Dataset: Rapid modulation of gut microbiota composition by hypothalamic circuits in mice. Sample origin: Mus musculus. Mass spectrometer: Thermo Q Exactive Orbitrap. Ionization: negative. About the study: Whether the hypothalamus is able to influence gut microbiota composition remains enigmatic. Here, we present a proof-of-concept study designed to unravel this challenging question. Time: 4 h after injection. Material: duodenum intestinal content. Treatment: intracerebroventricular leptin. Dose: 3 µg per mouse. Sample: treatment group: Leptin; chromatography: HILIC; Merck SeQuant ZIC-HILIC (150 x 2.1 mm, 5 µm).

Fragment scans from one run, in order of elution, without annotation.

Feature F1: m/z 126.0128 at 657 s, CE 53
{"peaks": [[81.954,100],[81.961,14]]}

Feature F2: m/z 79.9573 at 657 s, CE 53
{"peaks": [[50.005,6],[55.991,6],[69.645,6],[70.034,6],[79.958,100]]}

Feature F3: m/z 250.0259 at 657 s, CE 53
{"peaks": [[79.958,100],[80.957,12],[124.009,18],[125.014,10]]}

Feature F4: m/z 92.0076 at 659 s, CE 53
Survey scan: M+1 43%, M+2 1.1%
{"peaks": [[63.781,74],[70.893,100],[79.694,74],[80.715,76]]}

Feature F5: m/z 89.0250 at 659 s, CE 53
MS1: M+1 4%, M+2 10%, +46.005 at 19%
{"peaks": [[53.146,2],[62.859,2],[71.014,3],[85.138,2],[87.009,3],[89.025,100]]}

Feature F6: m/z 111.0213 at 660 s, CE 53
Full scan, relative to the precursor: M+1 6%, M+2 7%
{"peaks": [[63.887,8],[86.699,9],[91.989,16],[111.021,100]]}

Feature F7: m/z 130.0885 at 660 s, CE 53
{"peaks": [[64.936,23],[91.993,37],[130.089,100]]}

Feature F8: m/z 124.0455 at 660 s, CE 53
{"peaks": [[79.958,100]]}

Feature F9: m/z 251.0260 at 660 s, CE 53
{"peaks": [[79.958,100],[81.954,85],[81.961,11],[91.991,5],[124.009,36],[126.005,25],[126.013,4]]}

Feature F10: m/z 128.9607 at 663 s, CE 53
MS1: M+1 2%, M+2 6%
{"peaks": [[55.224,42],[56.167,44],[65.474,42],[67.736,39],[71.434,40],[84.692,39],[84.944,100],[85.995,41],[106.285,43]]}

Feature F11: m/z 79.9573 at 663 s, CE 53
{"peaks": [[69.252,100],[73.698,99],[77.792,81]]}

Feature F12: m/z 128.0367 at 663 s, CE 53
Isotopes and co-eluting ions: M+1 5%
{"peaks": [[54.047,39],[84.047,52],[91.992,86],[128.037,100]]}

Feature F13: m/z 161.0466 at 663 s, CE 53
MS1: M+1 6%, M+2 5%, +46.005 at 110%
{"peaks": [[59.014,41],[73.979,45],[91.988,54],[91.993,100],[101.026,100]]}

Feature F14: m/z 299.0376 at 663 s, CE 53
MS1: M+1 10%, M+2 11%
{"peaks": [[62.010,24],[80.966,71],[91.991,31],[112.939,38],[141.104,58],[250.183,25],[252.873,25],[299.039,100]]}

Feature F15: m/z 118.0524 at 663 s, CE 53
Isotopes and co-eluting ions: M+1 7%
{"peaks": [[72.010,63],[74.025,100],[91.991,64],[97.100,36],[118.053,49]]}

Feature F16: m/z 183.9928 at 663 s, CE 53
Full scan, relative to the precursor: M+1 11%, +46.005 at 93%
{"peaks": [[68.996,100],[69.999,54],[91.990,33],[112.987,18]]}

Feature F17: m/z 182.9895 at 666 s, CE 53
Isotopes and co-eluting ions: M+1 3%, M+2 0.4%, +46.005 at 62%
{"peaks": [[68.996,100],[112.987,23]]}

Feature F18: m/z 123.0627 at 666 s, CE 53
{"peaks": [[75.013,36],[77.029,100],[79.957,8],[123.063,35]]}

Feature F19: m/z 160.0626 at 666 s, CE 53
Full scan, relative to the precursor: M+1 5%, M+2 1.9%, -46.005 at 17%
{"peaks": [[82.415,33],[116.073,100],[142.052,36],[160.063,60]]}

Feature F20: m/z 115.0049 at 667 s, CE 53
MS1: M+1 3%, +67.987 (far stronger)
{"peaks": [[71.014,76],[74.926,39],[91.989,100],[91.994,92]]}

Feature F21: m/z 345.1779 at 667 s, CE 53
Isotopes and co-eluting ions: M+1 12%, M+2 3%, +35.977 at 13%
{"peaks": [[58.030,32],[73.041,35],[74.025,43],[91.991,100],[196.146,39],[345.178,98]]}

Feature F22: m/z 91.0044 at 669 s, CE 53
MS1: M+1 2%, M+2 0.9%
{"peaks": [[74.816,100],[78.570,87],[83.264,81],[86.939,78]]}

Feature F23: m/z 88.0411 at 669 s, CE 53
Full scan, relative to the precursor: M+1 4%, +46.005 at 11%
{"peaks": [[59.436,1],[85.713,1],[88.041,100]]}

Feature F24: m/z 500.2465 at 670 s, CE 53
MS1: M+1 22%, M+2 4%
{"peaks": [[66.990,7],[71.025,8],[81.023,8],[91.989,12],[96.010,22],[98.026,12],[113.037,18],[116.073,24],[129.105,31],[130.944,7],[155.084,8],[194.968,8],[278.089,10],[295.733,8],[379.711,8],[500.248,100]]}

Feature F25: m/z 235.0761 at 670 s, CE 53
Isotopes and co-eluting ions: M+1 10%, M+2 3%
{"peaks": [[57.973,50],[74.025,57],[77.012,47],[91.991,65],[205.066,100],[235.078,61]]}

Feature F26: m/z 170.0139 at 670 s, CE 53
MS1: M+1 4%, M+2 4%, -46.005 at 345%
{"peaks": [[59.033,3],[60.972,4],[67.041,3],[79.958,27],[80.966,100],[91.992,11],[170.014,8]]}

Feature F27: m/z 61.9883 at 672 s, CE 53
{"peaks": [[61.988,100]]}

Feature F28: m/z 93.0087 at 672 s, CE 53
{"peaks": [[55.071,51],[65.015,58],[93.010,100]]}

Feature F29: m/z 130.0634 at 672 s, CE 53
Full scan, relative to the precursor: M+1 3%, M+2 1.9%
{"peaks": [[88.041,100]]}

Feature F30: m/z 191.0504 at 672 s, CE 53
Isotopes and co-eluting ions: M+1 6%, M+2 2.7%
{"peaks": [[60.850,36],[91.992,71],[113.074,100]]}

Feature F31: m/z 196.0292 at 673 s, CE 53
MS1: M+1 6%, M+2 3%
{"peaks": [[79.958,100],[80.966,19],[118.914,4],[124.009,17],[155.006,3],[166.019,12],[174.824,3],[196.029,6]]}

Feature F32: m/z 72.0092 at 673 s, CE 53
{"peaks": [[54.262,95],[54.386,100],[54.447,88],[69.978,99],[70.082,100]]}

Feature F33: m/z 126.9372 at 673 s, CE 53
{"peaks": [[58.453,14],[64.674,14],[70.400,11],[82.947,100],[91.990,34],[104.985,13],[125.221,12]]}

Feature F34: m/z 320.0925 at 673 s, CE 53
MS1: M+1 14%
{"peaks": [[56.894,60],[91.994,91],[145.189,83],[150.965,80],[320.094,100]]}

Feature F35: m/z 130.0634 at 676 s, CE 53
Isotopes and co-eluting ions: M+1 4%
{"peaks": [[84.606,4],[88.041,66],[89.044,100],[91.284,3],[91.991,7]]}

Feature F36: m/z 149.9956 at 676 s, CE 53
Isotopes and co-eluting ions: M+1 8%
{"peaks": [[53.939,46],[59.567,50],[63.043,59],[91.413,63],[91.990,100],[100.283,54]]}

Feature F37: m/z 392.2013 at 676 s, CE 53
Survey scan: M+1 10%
{"peaks": [[88.041,100],[91.991,10],[104.122,4],[130.064,10],[141.114,4],[240.963,4],[300.696,5]]}

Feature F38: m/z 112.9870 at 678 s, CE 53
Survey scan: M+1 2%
{"peaks": [[68.996,100],[112.987,4]]}

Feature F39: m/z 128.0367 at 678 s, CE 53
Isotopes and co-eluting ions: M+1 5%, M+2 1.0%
{"peaks": [[53.918,6],[61.609,6],[62.052,6],[69.750,6],[79.270,7],[116.813,6],[128.037,100]]}

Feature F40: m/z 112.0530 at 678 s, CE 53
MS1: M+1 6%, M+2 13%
{"peaks": [[61.717,8],[63.834,7],[63.852,7],[66.062,8],[79.759,8],[97.029,19],[112.053,100]]}

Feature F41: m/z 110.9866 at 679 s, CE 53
{"peaks": [[78.959,100]]}

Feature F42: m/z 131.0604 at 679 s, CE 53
{"peaks": [[88.041,63],[89.044,100],[91.987,3]]}

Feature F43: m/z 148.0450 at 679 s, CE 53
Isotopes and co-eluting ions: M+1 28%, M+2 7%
{"peaks": [[87.946,61],[91.990,100],[138.872,65],[142.820,76]]}

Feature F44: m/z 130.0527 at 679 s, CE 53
{"peaks": [[88.041,100]]}

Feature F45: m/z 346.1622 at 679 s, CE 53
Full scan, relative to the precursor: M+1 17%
{"peaks": [[65.042,25],[91.991,100],[102.057,33],[115.090,28],[128.037,34],[129.089,34],[164.201,30],[266.128,26],[267.224,26]]}

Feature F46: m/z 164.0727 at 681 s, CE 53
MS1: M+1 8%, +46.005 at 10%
{"peaks": [[72.009,86],[74.025,86],[91.988,63],[91.993,90],[109.855,37],[116.966,37],[118.053,86],[146.152,36],[147.046,100],[164.073,91]]}

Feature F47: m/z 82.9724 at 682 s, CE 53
{"peaks": [[52.901,81],[66.959,100]]}

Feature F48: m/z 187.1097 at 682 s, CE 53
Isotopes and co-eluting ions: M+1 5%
{"peaks": [[53.058,40],[90.946,59],[91.989,62],[151.890,58],[187.111,100]]}

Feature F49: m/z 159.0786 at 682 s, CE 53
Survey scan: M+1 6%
{"peaks": [[82.001,31],[83.926,37],[88.042,99],[91.992,100],[143.915,34],[159.079,87]]}

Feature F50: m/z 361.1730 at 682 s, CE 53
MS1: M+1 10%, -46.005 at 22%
{"peaks": [[73.041,100],[81.915,47],[91.992,95],[257.189,48],[303.005,65],[361.174,73]]}

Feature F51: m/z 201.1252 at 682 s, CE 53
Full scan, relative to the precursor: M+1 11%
{"peaks": [[53.071,30],[64.039,29],[79.041,27],[80.966,100],[91.992,43]]}
